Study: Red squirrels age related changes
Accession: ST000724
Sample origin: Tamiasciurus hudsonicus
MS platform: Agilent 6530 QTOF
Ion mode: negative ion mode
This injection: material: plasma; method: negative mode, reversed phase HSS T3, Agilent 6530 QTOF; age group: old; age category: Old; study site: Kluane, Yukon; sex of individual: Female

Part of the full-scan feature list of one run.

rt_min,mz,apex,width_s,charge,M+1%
22.15,621.507,7.8e3,4,1,39
22.15,386.198,4.4e3,4,-,-
22.15,401.148,3.2e3,5,-,-
22.15,954.693,2.8e3,2,-,-
22.15,399.188,2.4e3,6,1,36
22.15,619.490,1.5e3,5,-,-
22.16,382.182,4.0e3,6,-,-
22.16,843.591,3.0e3,3,-,-
22.16,528.309,1.9e3,4,1,50
22.16,613.336,1.8e3,3,-,-
22.16,524.279,4.2e3,4,1,36
22.16,479.327,3.9e3,4,-,-
22.16,656.329,2.3e3,2,-,-
22.16,800.470,1.4e3,3,-,-
22.17,410.140,5.5e3,3,-,-
22.17,411.149,1.7e3,4,-,-
22.18,971.611,7.5e3,3,1,54
22.18,368.250,4.2e3,7,-,-
22.18,698.391,3.2e3,4,-,-
22.18,577.370,1.6e3,3,-,-
22.19,480.313,6.2e3,3,-,-
22.19,626.279,4.2e3,4,-,-
22.19,431.314,3.6e3,3,-,-
22.19,447.311,2.6e3,3,1,37
22.19,225.185,2.3e3,8,-,-
22.19,792.566,2.1e3,3,-,-
22.20,816.507,7.5e3,2,1,51
22.20,702.383,2.7e3,3,-,-
22.20,428.188,1.7e3,4,-,-
22.21,333.220,5.1e3,6,-,-
22.21,598.293,2.1e3,3,-,-
22.21,637.380,2.0e3,3,-,-
22.21,573.329,2.0e3,4,-,-
22.21,762.421,7.9e3,4,1,49
22.21,742.415,6.3e3,6,1,43
22.21,571.325,4.8e3,3,-,-
22.21,638.370,2.3e3,4,-,-
22.21,838.464,1.7e3,8,1,55
22.21,546.320,1.7e3,3,1,47
22.22,710.391,7.0e3,6,1,41
22.22,780.427,5.2e3,6,1,40
22.22,257.211,5.0e3,4,-,-
22.22,788.434,4.3e3,5,1,43
22.22,794.440,3.6e3,6,1,49
22.22,674.368,2.4e3,5,-,-
22.22,820.438,2.2e3,6,1,54
22.22,279.166,1.5e3,4,-,-
22.22,464.290,1.5e3,5,-,-
22.23,213.186,7.5e3,3,-,-
22.23,662.369,4.5e3,4,-,-
22.23,389.164,4.3e3,5,1,24
22.23,798.445,4.3e3,6,1,45
22.23,766.423,3.9e3,7,1,40
22.23,812.450,3.3e3,6,1,51
22.23,281.174,2.5e3,3,-,-
22.23,342.113,2.4e3,3,-,-
22.23,754.407,2.2e3,7,-,-
22.23,595.385,2.2e3,3,-,-
22.23,836.449,2.2e3,5,-,-
22.23,800.456,2.1e3,4,1,56
22.23,317.212,1.9e3,3,-,-
22.23,920.539,1.7e3,7,-,-
22.23,834.448,1.6e3,5,-,-
22.23,946.529,1.6e3,5,-,-
22.23,654.367,1.6e3,6,-,-
22.24,648.354,5.3e3,4,1,38
22.24,748.407,4.4e3,6,1,46
22.24,876.486,4.1e3,5,1,56
22.24,708.400,4.1e3,3,1,38
22.24,736.405,4.0e3,7,1,42
22.24,724.407,3.9e3,6,1,44
22.24,580.320,3.0e3,4,-,-
22.24,776.432,2.9e3,6,1,47
22.24,101.935,2.5e3,8,-,-
22.24,804.436,2.5e3,5,1,53
22.24,954.514,2.5e3,4,1,54
22.24,880.504,2.4e3,6,1,52
22.24,119.908,2.3e3,4,-,-
22.24,850.467,2.2e3,6,-,-
22.24,826.452,2.1e3,6,1,46
22.24,774.422,2.1e3,7,1,55
22.24,783.447,1.9e3,5,-,-
22.24,658.352,1.7e3,4,-,-
22.24,279.163,1.7e3,10,-,-
22.24,854.470,1.6e3,5,1,53
22.24,948.561,1.6e3,2,1,50
22.24,956.525,1.5e3,6,1,61
22.25,144.923,7.6e3,6,-,-
22.25,806.446,3.9e3,7,1,49
22.25,381.259,3.3e3,6,-,-
22.25,792.433,3.1e3,5,1,56
22.25,714.416,2.6e3,3,-,-
22.25,129.936,2.6e3,6,-,-
22.25,174.955,2.5e3,6,-,-
22.25,163.897,2.5e3,6,-,-
22.25,758.416,2.5e3,5,-,-
22.25,904.538,2.5e3,6,1,51
22.25,134.893,2.3e3,5,-,-
22.25,786.427,2.2e3,3,1,49
22.25,848.461,2.0e3,5,-,-
